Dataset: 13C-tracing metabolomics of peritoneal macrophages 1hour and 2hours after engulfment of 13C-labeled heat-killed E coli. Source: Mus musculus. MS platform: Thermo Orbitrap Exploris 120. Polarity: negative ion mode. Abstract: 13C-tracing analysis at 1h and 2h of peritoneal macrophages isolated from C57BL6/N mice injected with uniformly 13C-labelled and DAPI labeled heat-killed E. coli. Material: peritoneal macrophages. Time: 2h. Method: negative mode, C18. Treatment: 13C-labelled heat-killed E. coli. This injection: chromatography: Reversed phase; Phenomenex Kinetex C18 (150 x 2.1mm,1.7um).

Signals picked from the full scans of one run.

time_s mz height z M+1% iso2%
132 366.163 6.5e5 - - -
133 305.197 2.7e7 - - -
133 202.079 3.8e6 - - -
133 449.294 2.5e6 1 24 47
133 327.254 1.1e6 1 28 -
133 521.387 7.4e5 1 51 -
133 413.166 5.9e5 - - -
133 391.315 5.5e6 - - -
133 473.385 1.9e6 - - -
133 617.482 8.8e5 1 39 -
133 145.963 1.7e6 - - -
133 687.579 9.8e5 - - -
133 362.282 5.8e5 - - -
134 519.391 1.4e7 - - -
134 534.410 4.5e6 - - -
134 865.502 3.1e6 1 62 -
134 347.262 1.3e6 - - -
134 579.358 1.2e6 - - -
134 417.341 1.1e6 - - -
134 313.238 1.0e6 - - -
134 611.402 9.7e5 1 50 -
134 390.313 4.9e7 - - -
134 202.079 3.8e6 - - -
134 366.222 3.7e6 1 17 11
134 391.289 9.9e5 - - -
134 426.188 7.8e5 - - -
134 412.173 6.3e5 - - -
134 136.892 4.4e6 - - -
134 533.406 1.3e7 - - -
134 389.322 1.3e6 - - -
134 593.373 1.3e6 - - -
134 269.212 1.1e6 - - -
134 389.331 6.4e5 - - -
134 760.513 6.0e5 - - -
135 407.266 3.2e6 - - -
135 470.261 1.8e6 - - -
135 812.545 7.7e5 1 55 -
135 509.261 6.3e5 - - -
135 611.384 6.2e5 1 44 -
135 411.234 5.9e5 - - -
135 467.287 1.2e7 1 26 -
135 841.502 3.1e6 1 50 -
135 361.278 2.5e6 - - -
135 786.529 2.4e6 1 51 -
135 454.274 1.7e6 - - -
135 810.529 1.5e6 1 47 -
135 389.295 1.4e6 - - -
135 155.866 6.2e5 - - -
135 604.462 6.1e5 1 62 -
135 116.929 2.8e7 - - -
135 868.521 9.1e5 - - -
135 283.264 9.1e5 - - -
135 702.597 7.0e5 - - -
135 838.560 1.6e6 - - -
135 392.317 6.0e5 - - -
136 366.222 3.3e6 - - -
136 329.288 1.2e6 - - -
136 535.403 9.1e5 - - -
136 817.503 4.4e6 1 53 -
136 525.201 1.0e6 - - -
136 701.594 9.2e5 - - -
136 375.310 6.9e5 - - -
136 112.986 8.2e5 - - -
136 474.388 5.9e5 - - -
137 136.892 4.5e6 - - -
137 366.222 2.9e6 - - -
137 789.548 1.3e6 - - -
137 867.518 1.8e6 1 57 -
137 185.155 1.8e6 - - -
137 515.450 1.2e6 1 42 -
137 790.537 6.5e5 - - -
137 618.477 6.0e5 - - -
137 297.244 1.4e6 1 23 -
137 116.929 3.3e7 - - -
137 843.518 1.3e6 1 44 24
137 533.352 1.1e6 - - -
137 128.010 6.2e5 - - -
138 788.545 3.3e6 - - -
138 836.544 5.9e5 - - -
138 793.503 2.4e6 1 49 15
138 839.564 1.0e6 - - -
138 199.170 6.8e5 - - -
139 145.963 2.0e6 - - -
139 869.534 2.6e6 1 67 17
139 165.041 1.1e6 - - -
139 423.074 5.9e5 - - -
139 728.560 5.8e5 - - -
140 117.929 4.3e6 - - -
140 769.503 1.4e6 1 52 -
140 881.518 9.5e5 1 51 -
140 379.244 7.3e5 - - -
140 907.534 6.0e5 - - -
141 389.296 9.3e5 - - -
141 145.963 1.7e6 - - -
141 401.141 1.5e6 - - -
141 397.255 1.1e6 - - -
141 339.200 9.6e5 - - -
141 297.153 7.6e5 - - -
141 443.242 2.7e7 - - -
141 819.518 1.5e7 1 54 12
141 445.239 1.0e7 - - -
141 342.173 1.5e6 - - -
141 403.138 7.9e5 - - -
142 343.171 1.0e7 1 13 -
142 158.939 3.1e6 - - -
142 342.178 3.1e6 - - -
142 205.160 1.1e6 - - -
142 857.519 1.3e7 1 50 13
142 325.184 2.0e6 - - -
142 845.534 1.5e6 1 51 16
142 429.214 6.1e5 - - -
142 883.534 1.2e7 1 51 -
142 136.892 4.2e6 - - -
142 199.170 1.7e6 - - -
143 299.259 8.4e5 - - -
143 505.375 7.1e5 - - -
143 529.466 2.1e6 1 39 -
143 116.929 4.1e7 - - -
143 117.929 5.1e6 - - -
144 158.939 3.4e6 - - -
144 271.228 1.0e6 - - -
144 381.260 7.2e5 - - -
144 795.518 7.0e6 1 48 14
144 521.219 7.8e5 - - -
144 821.534 2.8e6 1 50 16
144 833.519 2.4e6 1 49 -
144 367.270 1.0e6 - - -
145 341.174 2.4e7 - - -
145 444.246 5.3e6 - - -
145 311.169 1.9e6 - - -
145 443.259 1.4e6 1 27 -
145 265.148 1.1e6 - - -
145 563.249 6.9e5 - - -
145 345.168 6.7e5 - - -
145 436.283 5.8e5 - - -
145 117.929 5.2e6 - - -
145 859.534 4.2e6 1 48 15
145 114.934 2.5e6 - - -
145 745.503 9.5e5 1 51 -
146 367.269 1.3e6 - - -
147 446.243 2.2e6 - - -
147 116.929 4.2e7 1 10 -
147 771.518 8.2e6 1 43 12
147 145.963 1.9e6 - - -
147 843.539 1.5e6 1 46 -
147 869.555 3.5e6 1 65 19
147 536.381 1.2e6 - - -
147 377.300 1.1e6 - - -
147 457.258 7.3e5 - - -
147 447.236 5.9e5 - - -
148 821.534 3.0e6 1 52 -
148 135.895 1.8e6 - - -
148 248.080 7.0e5 - - -
149 136.892 5.3e6 - - -
149 114.934 2.4e6 - - -
149 367.269 1.3e6 - - -
149 442.267 7.8e5 - - -
149 365.249 6.5e5 - - -
149 909.550 1.4e6 1 54 -
149 158.939 4.4e6 - - -
149 797.534 1.3e6 1 47 -
150 503.209 5.9e5 - - -
150 213.186 6.4e5 - - -
150 543.481 5.8e5 1 39 -
150 116.929 3.9e7 - - -
151 116.929 4.3e7 - - -
151 769.503 7.1e5 1 48 -
152 587.339 4.9e6 1 38 43
152 515.282 8.6e5 1 32 -
152 441.263 3.2e6 - - -
152 590.339 8.0e5 - - -
152 365.250 7.4e5 - - -
152 145.963 1.8e6 - - -
152 823.550 3.0e6 1 51 15
152 84.009 6.1e5 - - -
153 98.395 1.3e6 - - -
153 118.927 1.5e6 - - -
154 885.549 6.4e7 1 52 16
154 98.395 3.2e6 - - -
154 98.507 1.4e6 - - -
154 369.269 6.5e5 - - -
154 158.939 4.3e6 - - -
154 327.233 1.2e6 1 35 -
154 911.565 1.0e6 1 52 26
154 367.269 1.4e6 - - -
154 116.929 4.6e7 - - -
155 80.917 6.6e5 - - -
155 117.929 5.2e6 - - -
155 835.534 2.1e6 1 45 15
155 136.892 5.7e6 - - -
156 367.269 1.4e6 - - -
156 745.503 7.7e5 1 57 -
157 747.519 1.0e6 - - -
157 116.929 4.4e7 - - -
158 116.929 4.6e7 - - -
158 773.534 8.4e6 1 46 15
158 367.269 1.6e6 - - -
158 861.550 5.1e6 1 48 13
158 557.497 2.0e6 1 41 -
158 393.296 9.4e5 1 26 -
158 365.253 7.3e5 - - -
158 369.269 7.0e5 - - -
158 389.293 5.8e5 - - -
159 136.892 6.5e6 - - -
159 227.202 4.2e6 1 18 -
159 114.934 2.4e6 - - -
159 135.895 2.2e6 - - -
159 118.927 1.4e6 - - -
159 153.869 1.1e6 - - -
159 337.234 5.9e5 1 26 -
159 116.929 4.8e7 - - -
159 303.233 3.0e6 1 18 -
160 134.895 1.6e7 - - -
160 135.895 2.1e6 - - -
160 118.927 1.5e6 - - -
160 799.550 6.6e5 1 43 -
160 117.929 5.7e6 - - -
161 117.929 5.6e6 - - -
161 253.217 1.5e6 1 14 -
161 714.508 6.0e5 - - -
161 583.513 5.7e5 1 45 -
162 117.929 5.4e6 - - -
162 887.566 2.2e6 1 51 17
162 153.869 1.1e6 - - -
163 367.269 1.5e6 - - -
163 365.277 6.2e5 - - -
163 369.268 6.2e5 - - -
163 871.570 9.4e5 1 58 15
164 117.929 5.8e6 - - -
164 134.895 2.6e7 - - -
164 158.939 5.1e6 - - -
164 114.934 2.8e6 - - -
164 367.269 1.4e6 - - -
164 135.895 2.8e6 1 8 -
164 485.271 1.9e6 - - -
164 132.900 1.3e6 - - -
164 369.269 5.7e5 - - -
165 279.233 1.5e6 1 19 -
165 159.939 6.6e5 - - -
166 365.265 1.0e8 1 19 37
166 241.217 6.8e5 1 20 -
166 116.929 5.1e7 - - -
166 134.895 2.4e7 - - -
166 117.929 6.1e6 - - -
166 118.927 1.7e6 - - -
167 112.986 7.5e5 - - -
167 116.929 5.0e7 - - -
168 914.584 9.7e5 1 27 -
168 126.965 7.8e5 - - -
169 913.581 1.4e6 - - -
169 241.217 8.5e5 1 21 -
170 367.269 1.6e6 - - -
171 369.258 1.5e6 - - -
171 487.268 7.9e5 - - -
171 797.534 5.9e5 1 47 23
172 722.513 8.5e6 1 47 12
172 118.927 1.6e6 - - -
172 155.866 1.1e6 - - -
173 367.269 1.5e6 - - -
174 116.929 4.8e7 - - -
174 134.895 2.3e7 - - -
174 117.929 5.9e6 - - -
174 135.895 2.7e6 - - -
174 118.927 1.6e6 - - -
174 83.025 1.1e6 - - -
174 721.503 7.2e5 - - -
174 134.895 2.2e7 - - -
174 153.869 1.6e6 - - -
175 116.929 4.7e7 - - -
175 747.518 3.8e6 - - -
175 118.927 1.5e6 - - -
175 367.269 1.3e6 - - -
176 117.929 5.6e6 - - -
176 369.268 6.4e5 - - -
176 153.869 1.5e6 - - -
176 331.264 6.0e5 1 21 -
176 773.534 6.0e5 - - -
177 481.331 6.1e5 - - -
177 116.929 4.4e7 - - -
177 365.279 6.7e5 - - -
179 365.280 6.4e5 - - -
179 117.929 5.7e6 - - -
180 367.269 1.5e6 - - -
180 83.025 7.2e5 - - -
180 863.565 9.5e5 1 57 19
181 145.963 1.8e6 - - -
181 255.233 3.2e7 1 17 1
181 585.529 6.3e6 1 41 8
181 135.895 3.2e6 - - -
181 351.221 1.5e6 1 24 -
182 134.895 2.8e7 - - -
182 136.892 9.3e6 - - -
182 729.626 6.3e5 1 60 -
182 117.929 5.5e6 - - -
182 132.900 1.5e6 - - -
182 116.929 4.8e7 - - -
182 135.895 3.0e6 - - -
182 367.269 1.3e6 - - -
183 153.869 1.5e6 - - -
183 135.895 2.8e6 - - -
184 78.919 6.0e5 - - -
184 281.249 3.0e6 1 18 -
184 572.482 1.2e6 1 39 30
184 116.928 4.5e7 - - -
184 611.544 8.0e5 1 32 -
185 748.529 2.8e6 1 47 -
185 118.927 1.4e6 - - -
186 118.927 1.4e6 - - -
186 367.269 1.3e6 - - -
187 132.900 1.1e6 - - -
187 347.094 5.8e5 - - -
187 511.359 1.9e7 - - -
188 134.895 2.1e7 - - -
189 509.362 5.1e7 - - -
189 512.362 6.2e6 - - -
189 202.079 2.8e6 - - -
190 117.929 6.1e6 - - -
190 114.934 2.6e6 - - -
190 344.175 6.4e5 - - -
191 112.986 7.0e5 - - -
191 134.895 1.5e7 - - -
191 177.913 7.1e5 - - -
192 158.939 7.3e6 1 3 3
192 367.269 1.2e6 - - -
192 134.895 2.2e7 - - -
192 159.939 1.0e6 - - -
193 116.929 5.6e7 - - -
193 117.929 6.4e6 - - -
193 275.054 4.2e6 - - -
193 155.866 1.4e6 - - -
194 116.929 4.8e7 - - -
194 513.366 8.7e5 1 10 -
194 421.148 8.0e5 - - -
194 343.171 4.5e6 - - -
194 342.178 1.5e6 1 6 -
195 134.895 2.6e7 - - -
195 153.869 2.2e6 - - -
195 419.152 1.8e6 1 17 -
196 341.174 1.2e7 - - -
196 393.278 9.5e5 1 23 31
196 342.173 6.6e5 - - -
196 177.913 6.4e5 - - -
196 132.900 9.3e5 - - -
197 134.895 2.0e7 - - -
197 135.895 2.4e6 - - -
197 401.141 8.0e5 1 18 -
197 116.929 5.0e7 - - -
197 116.929 5.0e7 - - -
198 818.528 6.8e5 1 46 -
198 135.895 2.2e6 - - -
199 510.365 1.7e7 - - -
199 117.929 6.0e6 - - -
199 816.532 1.8e6 1 52 -
199 116.929 4.8e7 - - -
199 118.927 1.7e6 - - -
199 367.269 1.0e6 - - -
200 134.895 1.6e7 - - -
200 145.963 1.8e6 - - -
201 116.929 5.1e7 - - -
201 135.895 2.2e6 - - -
202 117.929 6.0e6 - - -
202 513.356 1.0e6 - - -
204 116.929 5.0e7 - - -
205 116.929 5.1e7 - - -
205 117.929 6.0e6 - - -
205 132.900 8.9e5 - - -
205 126.965 6.7e5 - - -
207 216.854 1.6e6 - - -
207 132.900 9.7e5 - - -
207 155.866 1.2e6 - - -
207 92.928 9.8e5 - - -
207 367.269 9.7e5 - - -
207 746.513 8.9e5 - - -
207 112.986 6.3e5 - - -
207 134.895 1.6e7 - - -
208 117.929 6.0e6 - - -
209 94.925 6.2e5 - - -
209 155.866 1.1e6 - - -
209 367.269 1.0e6 - - -
210 135.895 2.1e6 - - -
210 116.929 5.4e7 1 0 -
210 117.929 6.3e6 - - -
212 367.268 8.5e5 - - -
212 116.929 5.3e7 - - -
212 134.895 1.7e7 - - -
212 118.927 1.7e6 - - -
212 571.325 1.3e6 - - -
212 570.331 1.2e6 - - -
213 569.329 3.2e6 - - -
214 775.549 9.6e5 - - -
214 680.549 1.3e6 - - -
215 379.252 1.7e6 1 17 -
215 283.264 2.8e7 1 18 2
215 134.895 1.7e7 - - -
215 613.560 3.4e6 1 42 10
215 319.241 1.7e6 1 19 33
215 367.269 8.9e5 - - -
215 523.378 7.2e5 - - -
216 750.592 7.8e5 - - -
216 751.585 6.4e5 - - -
